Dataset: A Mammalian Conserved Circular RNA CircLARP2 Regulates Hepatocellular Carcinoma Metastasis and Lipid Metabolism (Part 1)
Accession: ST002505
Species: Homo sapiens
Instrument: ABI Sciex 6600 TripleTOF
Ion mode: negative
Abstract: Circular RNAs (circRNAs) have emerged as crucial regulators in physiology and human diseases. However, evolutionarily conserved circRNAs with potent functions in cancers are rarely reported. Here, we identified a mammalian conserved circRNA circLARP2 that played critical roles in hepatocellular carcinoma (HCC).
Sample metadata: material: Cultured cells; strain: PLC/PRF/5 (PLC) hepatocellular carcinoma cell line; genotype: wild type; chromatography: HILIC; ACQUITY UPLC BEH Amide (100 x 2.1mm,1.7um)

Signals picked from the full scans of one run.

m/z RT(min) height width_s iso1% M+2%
619.0162 5.17 3.5e3 4 - -
884.0588 5.17 3.3e3 4 - -
854.9906 5.17 2.4e3 8 - -
809.0193 5.17 2.4e3 13 - -
1098.0647 5.17 2.1e3 6 - -
1047.0651 5.17 1.6e3 10 - -
631.0448 5.18 8.9e3 4 - -
712.7943 5.18 8.6e3 10 - -
1179.7253 5.18 8.2e3 3 - -
964.0534 5.18 6.8e3 13 - -
1180.0602 5.18 4.3e3 6 - -
1098.0839 5.18 4.2e3 5 - -
1151.0169 5.18 4.0e3 8 - -
591.0248 5.18 2.8e3 6 - -
1153.0850 5.18 2.0e3 7 - -
700.9992 5.18 1.8e3 3 - -
891.5133 5.18 1.6e3 6 - -
143.5017 5.18 1.6e3 4 - -
801.0325 5.18 1.6e3 12 - -
768.0427 5.18 1.2e3 4 - -
784.0277 5.18 1.2e3 3 - -
709.0359 5.18 1.2e3 4 - -
96.4771 5.18 1.2e3 6 - -
647.0401 5.18 1.2e3 6 - -
958.9997 5.18 1.2e3 4 - -
1098.3830 5.18 1.1e3 6 - -
549.3034 5.19 8.7e3 9 - -
1068.0263 5.19 8.5e3 7 - -
222.3290 5.19 8.1e3 3 - -
879.5510 5.19 7.7e3 5 21 -
1152.3983 5.19 4.7e3 4 - -
1178.5274 5.19 3.1e3 8 - -
783.0339 5.19 2.0e3 8 - -
63.8618 5.19 2.0e3 8 - -
64.0302 5.19 1.3e3 9 - -
719.3291 5.19 1.2e3 5 - -
1003.0635 5.20 1.0e4 10 8 -
838.0482 5.20 8.4e3 8 59 -
932.0341 5.20 7.9e3 7 - -
1014.0355 5.20 6.3e3 6 - -
973.0370 5.20 6.1e3 13 77 -
1178.0432 5.20 4.6e3 5 - -
1137.0431 5.20 4.5e3 9 37 -
987.0140 5.20 3.6e3 7 34 -
962.5444 5.20 3.1e3 5 - -
876.2973 5.20 3.0e3 4 - -
1003.5466 5.20 2.9e3 8 - -
690.9815 5.20 2.1e3 8 - -
1121.5230 5.20 2.0e3 6 - -
510.0252 5.20 2.0e3 3 - -
1178.5560 5.20 1.7e3 8 - -
866.0308 5.20 1.7e3 8 - -
733.0125 5.20 1.2e3 3 - -
1178.0591 5.21 4.6e3 10 - -
891.0163 5.21 4.5e3 8 - -
1141.0166 5.21 2.7e3 3 - -
444.0831 5.21 1.8e3 3 - -
299.0108 5.21 1.8e3 4 - -
865.0341 5.21 1.7e3 21 - -
965.0230 5.21 1.2e3 5 - -
565.0474 5.21 1.2e3 6 - -
1167.5659 5.22 5.4e3 9 - -
1055.0378 5.22 5.1e3 15 - -
280.9817 5.22 5.0e3 4 - -
1153.0628 5.22 4.6e3 3 - -
891.0454 5.22 4.6e3 5 - -
690.9973 5.22 3.6e3 22 - -
1126.5647 5.22 3.5e3 10 - -
876.2774 5.22 3.2e3 13 - -
1055.5395 5.22 3.2e3 12 - -
772.9760 5.22 2.8e3 7 - -
962.5600 5.22 2.7e3 11 - -
688.0701 5.22 2.2e3 6 - -
855.0224 5.22 1.9e3 5 - -
1168.0773 5.22 1.8e3 6 - -
79.3951 5.22 1.2e3 13 - -
549.2968 5.23 1.0e4 5 - -
1096.0422 5.23 4.4e3 8 - -
932.5402 5.23 4.3e3 7 - -
932.0537 5.23 4.2e3 8 - -
702.0256 5.23 2.8e3 6 - -
1096.5489 5.23 2.3e3 4 - -
468.5673 5.23 2.3e3 3 - -
1003.5713 5.23 2.2e3 12 - -
801.0509 5.23 2.1e3 9 - -
1039.7546 5.23 2.0e3 6 - -
1015.0244 5.23 1.7e3 4 - -
627.0288 5.23 1.6e3 5 - -
79.6010 5.23 1.6e3 4 - -
305.8761 5.23 1.5e3 6 - -
1125.3923 5.23 1.2e3 4 - -
768.0239 5.23 1.1e3 8 - -
770.0910 5.23 1.1e3 4 - -
631.0555 5.24 8.2e3 3 - -
964.0713 5.24 7.8e3 8 15 -
1046.0669 5.24 5.9e3 10 - -
184.0573 5.24 4.4e3 4 - -
1018.9836 5.24 3.0e3 5 - -
773.0001 5.24 2.7e3 3 - -
637.2269 5.24 2.3e3 10 - -
